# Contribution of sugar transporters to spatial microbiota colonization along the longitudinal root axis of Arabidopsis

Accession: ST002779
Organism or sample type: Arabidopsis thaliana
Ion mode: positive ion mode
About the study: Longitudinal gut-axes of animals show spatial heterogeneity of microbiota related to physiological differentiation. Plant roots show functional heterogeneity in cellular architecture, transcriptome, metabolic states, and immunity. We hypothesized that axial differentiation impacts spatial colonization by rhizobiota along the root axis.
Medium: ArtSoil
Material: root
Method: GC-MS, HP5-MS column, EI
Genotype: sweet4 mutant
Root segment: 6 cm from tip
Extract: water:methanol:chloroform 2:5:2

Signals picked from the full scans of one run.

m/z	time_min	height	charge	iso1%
129.0	11.11	1.5e4	-	-
159.1	11.11	1.6e5	1	16
73.1	11.11	1.1e5	1	10
83.1	11.11	9.0e4	1	8
155.1	11.11	8.2e4	1	14
75.0	11.11	6.8e4	1	8
216.1	11.11	5.4e4	1	26
245.1	11.11	4.9e4	1	22
143.0	11.11	4.8e4	1	16
215.1	11.11	4.6e4	-	-
117.0	11.11	3.5e4	1	11
139.1	11.11	3.3e4	1	12
231.1	11.11	2.2e4	1	20
125.1	11.11	2.1e4	-	-
213.1	11.11	2.0e4	-	-
127.1	11.11	2.0e4	1	15
176.1	11.23	1.7e4	1	15
217.1	11.23	1.9e4	-	-
232.1	11.24	3.6e5	1	21
218.1	11.24	6.7e4	1	21
100.0	11.24	5.8e4	1	12
188.1	11.24	2.9e4	1	22
117.0	11.24	1.7e4	1	13
73.1	11.25	1.9e5	1	11
202.0	11.25	2.9e4	1	21
133.0	11.25	1.4e4	-	-
156.1	11.27	3.9e5	1	14
258.1	11.27	4.1e4	1	22
230.1	11.27	3.2e4	1	23
84.0	11.28	2.9e4	1	10
174.1	11.33	2.7e5	1	19
304.2	11.33	8.3e4	1	28
73.1	11.33	7.9e4	-	-
86.0	11.33	2.0e4	-	-
216.1	11.33	1.5e4	1	25
246.1	11.33	1.3e4	-	-
100.0	11.33	1.3e4	-	-
143.0	11.33	1.3e4	-	-
117.0	11.38	2.9e4	1	13
73.1	11.39	6.6e4	-	-
173.1	11.39	5.9e4	1	20
97.1	11.39	4.7e4	1	10
155.1	11.39	4.3e4	-	-
229.1	11.39	2.0e4	1	24
159.1	11.39	2.0e4	1	15
83.1	11.39	2.0e4	-	-
245.1	11.39	1.9e4	1	23
157.0	11.39	1.7e4	1	16
231.1	11.39	1.7e4	1	21
213.1	11.39	1.5e4	1	22
111.1	11.39	1.4e4	1	14
314.1	11.40	1.7e4	1	30
263.2	11.46	1.0e5	1	24
278.2	11.46	1.7e4	1	25
239.0	11.51	2.2e4	1	22
221.1	11.62	3.0e4	1	24
217.1	11.69	1.5e4	1	22
363.1	11.79	2.0e4	1	21
383.2	11.79	2.5e4	1	25
174.1	11.80	9.3e4	1	15
133.1	11.80	1.9e4	-	-
148.1	11.80	2.2e5	1	16
159.1	11.92	1.5e4	1	17
117.0	11.93	1.6e4	-	-
306.1	11.93	1.5e4	1	34
205.1	11.93	1.5e4	1	19
342.2	12.04	3.6e4	1	32
239.0	12.04	2.9e4	1	22
246.1	12.18	1.8e5	1	21
73.1	12.18	7.4e4	1	11
128.1	12.18	4.1e4	-	-
156.1	12.18	3.2e4	1	19
230.1	12.18	2.0e4	1	22
84.0	12.18	1.2e4	-	-
348.2	12.18	1.3e4	1	33
61.0	12.27	2.9e4	-	-
138.1	12.27	1.6e4	1	12
218.1	12.27	1.3e4	1	22
96.1	12.28	4.1e4	-	-
110.1	12.28	1.4e4	1	15
185.1	12.28	1.3e4	1	14
174.1	12.35	1.6e4	-	-
117.0	12.38	1.3e4	1	16
73.1	12.67	7.7e4	-	-
116.1	12.67	4.1e4	-	-
231.1	12.67	3.7e4	1	24
141.1	12.67	2.4e4	-	-
132.1	12.67	2.4e4	-	-
188.1	12.67	1.9e4	-	-
117.0	12.67	1.6e4	-	-
103.0	12.82	1.7e4	1	13
217.1	12.82	1.6e4	1	25
173.1	12.86	2.9e4	1	15
156.1	12.86	1.8e4	-	-
155.1	12.86	1.5e4	-	-
268.1	12.90	1.9e4	1	23
199.1	12.90	1.4e4	1	17
277.2	12.91	2.5e4	1	24
97.1	12.96	1.7e4	1	14
160.1	12.96	1.4e4	-	-
100.1	13.02	3.8e4	-	-
73.0	13.03	8.9e4	1	10
204.1	13.04	7.9e4	1	20
217.1	13.04	7.3e4	1	20
333.2	13.04	1.9e4	1	31
191.1	13.04	1.6e4	1	18
129.0	13.04	1.4e4	-	-
189.1	13.04	1.2e4	-	-
221.1	13.07	1.2e4	-	-
73.1	13.25	1.6e5	1	11
133.0	13.25	2.0e4	-	-
277.1	13.25	1.8e4	1	28
217.1	13.26	2.0e5	-	-
205.1	13.26	1.1e5	1	20
319.2	13.26	8.9e4	1	30
103.0	13.26	8.4e4	1	12
129.1	13.26	6.0e4	-	-
307.2	13.26	6.0e4	1	28
218.1	13.26	5.4e4	-	-
189.1	13.26	4.0e4	1	23
204.1	13.26	3.9e4	-	-
117.0	13.26	3.2e4	-	-
219.1	13.26	2.2e4	1	21
203.1	13.26	2.0e4	-	-
191.1	13.26	2.0e4	1	18
332.2	13.26	1.6e4	1	36
243.1	13.26	1.5e4	1	26
130.0	13.26	1.8e4	-	-
101.0	13.26	2.5e4	-	-
156.1	13.26	1.9e4	-	-
186.1	13.27	9.2e4	1	14
155.0	13.27	8.8e4	-	-
128.0	13.27	5.6e4	-	-
171.0	13.27	3.2e4	1	17
146.1	13.27	2.8e4	-	-
102.0	13.27	1.3e4	-	-
127.0	13.27	2.0e4	-	-
117.1	13.42	2.0e4	1	17
129.0	13.48	1.3e4	-	-
292.1	13.51	1.6e4	-	-
217.1	13.52	3.4e4	-	-
205.1	13.52	2.9e4	1	18
333.1	13.52	1.8e4	-	-
103.0	13.52	1.6e4	1	14
299.1	13.53	2.9e4	1	24
357.1	13.53	2.9e4	1	25
156.1	13.56	3.1e5	1	15
155.1	13.56	1.6e5	-	-
131.0	13.56	3.3e4	-	-
128.1	13.56	2.8e4	-	-
229.1	13.56	2.0e4	-	-
145.1	13.56	1.8e4	-	-
126.0	13.56	1.8e4	-	-
227.1	13.56	1.6e4	-	-
100.0	13.56	1.5e4	-	-
139.0	13.56	1.4e4	-	-
114.1	13.56	1.4e4	-	-
245.1	13.56	9.3e4	1	23
203.1	13.56	4.0e4	-	-
347.2	13.56	2.3e4	1	31
73.1	13.56	2.0e5	1	12
133.0	13.56	2.0e4	-	-
257.1	13.57	1.5e4	-	-
217.1	13.57	3.0e5	1	24
232.1	13.57	3.1e4	-	-
450.2	13.57	2.4e4	1	44
191.1	13.57	1.8e4	1	20
305.1	13.57	1.7e4	-	-
295.1	13.68	1.4e4	1	24
292.1	13.75	2.2e4	1	31
217.1	13.75	1.2e4	-	-
334.2	13.84	1.6e4	1	33
204.1	13.97	2.2e4	1	25
73.0	14.01	7.1e4	1	11
363.2	14.01	2.1e4	1	32
211.0	14.01	1.3e4	1	17
273.1	14.01	9.6e4	1	22
347.1	14.01	2.3e4	1	35
375.1	14.01	2.1e4	1	31
258.2	14.08	1.9e4	1	20
117.0	14.08	1.9e4	-	-
285.2	14.08	1.7e4	1	24
118.1	14.11	2.9e4	-	-
209.1	14.11	2.4e4	1	22
224.1	14.11	2.1e4	1	18
157.0	14.28	8.0e4	1	15
73.1	14.28	1.8e5	1	10
173.0	14.28	1.1e5	1	15
316.1	14.28	6.2e4	1	26
129.0	14.28	2.8e4	-	-
133.0	14.28	2.0e4	-	-
246.1	14.28	1.7e4	-	-
103.0	14.28	1.3e4	1	16
117.0	14.28	1.3e4	1	17
89.0	14.28	1.3e4	1	11
231.1	14.28	1.3e4	1	27
290.1	14.29	2.7e4	1	27
245.1	14.35	4.8e4	-	-
129.0	14.44	1.7e4	-	-
228.1	14.44	2.8e4	1	22
213.1	14.44	1.3e4	1	21
173.0	14.50	2.4e4	1	16
157.0	14.50	1.8e4	1	16
103.0	14.53	2.2e4	1	13
307.1	14.53	1.8e4	1	30
205.1	14.58	3.1e4	1	22
275.1	14.58	1.9e4	1	27
219.1	14.58	1.5e4	-	-
292.1	14.58	1.4e4	-	-
217.1	14.59	4.3e4	1	23
103.0	14.59	2.2e4	1	12
133.0	14.59	1.4e4	-	-
247.1	14.59	1.4e4	1	23
157.0	14.59	1.3e4	-	-
73.1	14.59	1.9e5	1	11
261.1	14.59	2.6e4	-	-
171.1	14.59	2.1e4	-	-
146.1	14.59	1.9e4	-	-
173.1	14.59	1.6e4	-	-
130.0	14.59	1.4e4	-	-
245.1	14.59	1.3e4	-	-
331.2	14.60	1.7e5	1	32
188.1	14.60	6.5e4	-	-
187.1	14.60	4.9e4	-	-
431.2	14.60	4.7e4	1	38
446.2	14.60	4.4e4	1	40
100.0	14.60	4.1e4	-	-
243.1	14.60	4.0e4	1	24
189.1	14.60	4.0e4	-	-
201.1	14.60	2.6e4	-	-
316.1	14.60	2.0e4	-	-
357.2	14.60	1.6e4	-	-
356.1	14.60	1.4e4	-	-
307.2	14.61	1.6e4	1	26
518.3	14.64	1.7e4	1	45
204.1	14.70	1.9e5	-	-
73.1	14.75	7.0e5	1	9
147.1	14.75	5.8e5	1	16
160.1	14.75	4.1e5	1	17
217.1	14.75	3.5e5	1	22
157.1	14.75	1.4e5	1	19
129.0	14.75	1.3e5	-	-
117.0	14.75	1.0e5	1	11
191.1	14.75	4.7e4	1	19
89.0	14.75	3.7e4	1	11
131.0	14.75	3.3e4	-	-
262.1	14.75	2.7e4	1	24
274.1	14.75	2.6e4	-	-
221.1	14.75	2.0e4	1	25
163.0	14.75	1.9e4	1	15
234.1	14.75	1.6e4	1	28
232.1	14.75	1.5e4	-	-
319.2	14.75	1.1e6	1	30
205.1	14.75	7.8e5	1	20
103.1	14.75	1.6e5	1	10
229.1	14.75	1.0e5	-	-
189.1	14.75	8.2e4	-	-
133.0	14.75	8.2e4	1	17
291.1	14.75	4.6e4	1	32
307.1	14.75	4.6e4	1	28
231.1	14.75	4.3e4	-	-
305.1	14.75	3.9e4	-	-
277.1	14.75	3.6e4	1	32
364.2	14.75	3.5e4	-	-
201.1	14.75	3.2e4	-	-
230.1	14.75	2.9e4	-	-
130.0	14.75	2.7e4	-	-
216.1	14.75	2.3e4	-	-
233.1	14.75	2.2e4	-	-
190.1	14.75	2.2e4	-	-
100.0	14.75	1.7e4	-	-
143.0	14.75	1.7e4	-	-
306.1	14.75	1.7e4	-	-
101.0	14.75	1.5e4	-	-
365.2	14.75	1.5e4	-	-
244.1	14.75	1.3e4	-	-
177.0	14.75	1.3e4	1	22
203.1	14.75	1.3e4	-	-
300.1	14.75	1.3e4	1	28
374.2	14.75	1.3e4	1	32
174.1	14.80	2.8e4	-	-
156.1	14.80	1.7e4	-	-
317.2	14.80	1.8e4	1	31
73.1	14.90	1.4e5	1	10
160.1	14.90	5.2e4	1	21
103.1	14.90	4.3e4	1	11
129.0	14.90	2.2e4	-	-
157.0	14.90	2.2e4	1	17
133.0	14.90	2.0e4	-	-
204.1	14.90	1.6e4	-	-
229.1	14.90	1.5e4	-	-
189.0	14.90	1.3e4	-	-
319.2	14.91	1.6e5	1	31
205.1	14.91	1.2e5	1	19
217.1	14.91	5.0e4	-	-
117.0	14.91	1.9e4	1	15
218.1	14.95	4.2e4	1	21
374.1	15.06	1.9e4	1	36
204.1	15.33	3.6e4	1	24
191.1	15.33	1.8e4	1	18
217.1	15.33	1.8e4	1	26
117.0	15.52	1.4e4	1	16
103.0	15.55	1.7e4	1	12
73.1	15.55	7.6e4	-	-
292.1	15.55	5.1e4	1	31
217.1	15.55	4.0e4	1	19
319.2	15.55	3.3e4	1	33
205.1	15.55	3.0e4	1	22
305.1	15.55	2.4e4	1	31
333.1	15.55	1.8e4	1	36
75.0	15.63	2.4e5	1	8
131.0	15.63	8.3e4	-	-
69.1	15.63	4.5e4	-	-
97.1	15.63	2.4e4	-	-
187.1	15.63	2.0e4	-	-
313.3	15.63	6.0e5	1	25
117.0	15.63	5.2e5	1	10
73.1	15.63	3.4e5	1	11
132.0	15.63	2.8e5	-	-
129.0	15.63	2.1e5	1	15
145.1	15.63	1.7e5	1	15
201.1	15.63	5.8e4	1	18
328.3	15.63	5.8e4	1	27
133.0	15.63	5.8e4	-	-
285.2	15.63	3.4e4	1	26
269.2	15.63	3.4e4	1	23
116.0	15.63	2.7e4	-	-
83.1	15.63	2.6e4	-	-
95.1	15.63	2.5e4	-	-
81.1	15.63	2.1e4	-	-
159.1	15.63	2.0e4	1	18
243.1	15.63	2.0e4	1	22
185.1	15.63	2.0e4	1	17
98.1	15.63	2.0e4	-	-
143.1	15.63	1.8e4	1	19
134.0	15.63	1.8e4	-	-
67.0	15.63	1.5e4	-	-
72.1	15.63	1.4e4	-	-
229.1	15.63	1.4e4	-	-
61.0	15.63	1.4e4	1	8
111.1	15.63	1.4e4	-	-
171.1	15.63	1.4e4	-	-
105.0	15.63	1.2e4	-	-
361.2	15.64	1.8e4	1	35
259.1	15.94	2.5e4	-	-
189.1	15.94	1.6e4	1	22
258.1	16.00	1.6e5	1	23
159.0	16.00	5.9e4	1	17
243.1	16.00	4.5e4	1	23
322.1	16.08	2.0e4	-	-
319.2	16.08	2.6e4	1	33
205.1	16.09	4.3e4	-	-
103.0	16.09	3.8e4	-	-
307.1	16.09	1.4e4	-	-
133.0	16.10	1.4e4	-	-
73.1	16.10	1.5e5	1	10
217.1	16.10	1.4e5	-	-
218.1	16.10	3.8e4	-	-
219.1	16.10	1.7e4	-	-
117.0	16.10	1.5e4	1	14
189.0	16.10	1.4e4	-	-
361.2	16.10	9.8e4	1	32
129.0	16.10	2.7e4	-	-
169.1	16.10	2.3e4	1	15
191.1	16.10	2.3e4	1	18
271.1	16.10	2.1e4	1	28
243.1	16.10	1.9e4	1	27
204.1	16.10	6.4e4	-	-
217.1	16.24	2.0e5	1	20
305.1	16.24	2.0e5	1	29
73.1	16.24	1.4e5	1	9
318.2	16.24	1.1e5	-	-
191.1	16.24	1.0e5	1	17
319.2	16.24	4.6e4	-	-
265.1	16.24	4.6e4	1	26
204.1	16.24	4.1e4	-	-
129.1	16.24	2.4e4	-	-
133.0	16.24	2.1e4	-	-
320.1	16.24	2.0e4	-	-
103.0	16.24	1.9e4	1	12
432.2	16.24	1.9e4	-	-
433.2	16.24	1.7e4	1	45
367.2	16.24	1.6e4	1	33
291.1	16.24	1.3e4	1	33
221.1	16.24	1.8e4	1	25
355.1	16.26	1.4e4	1	36
232.1	16.27	1.6e4	1	28
319.2	16.43	2.2e4	1	29
205.1	16.43	1.3e4	1	20
314.3	16.90	1.8e4	1	26
333.1	16.96	2.1e4	1	33
61.0	17.05	1.4e4	1	8
341.3	17.05	7.3e5	1	28
117.0	17.05	6.4e5	1	10
132.0	17.05	3.7e5	-	-
73.1	17.05	3.5e5	1	10
75.0	17.05	2.6e5	1	8
129.0	17.05	2.5e5	1	15
145.1	17.05	2.5e5	1	13
356.3	17.05	1.0e5	1	29
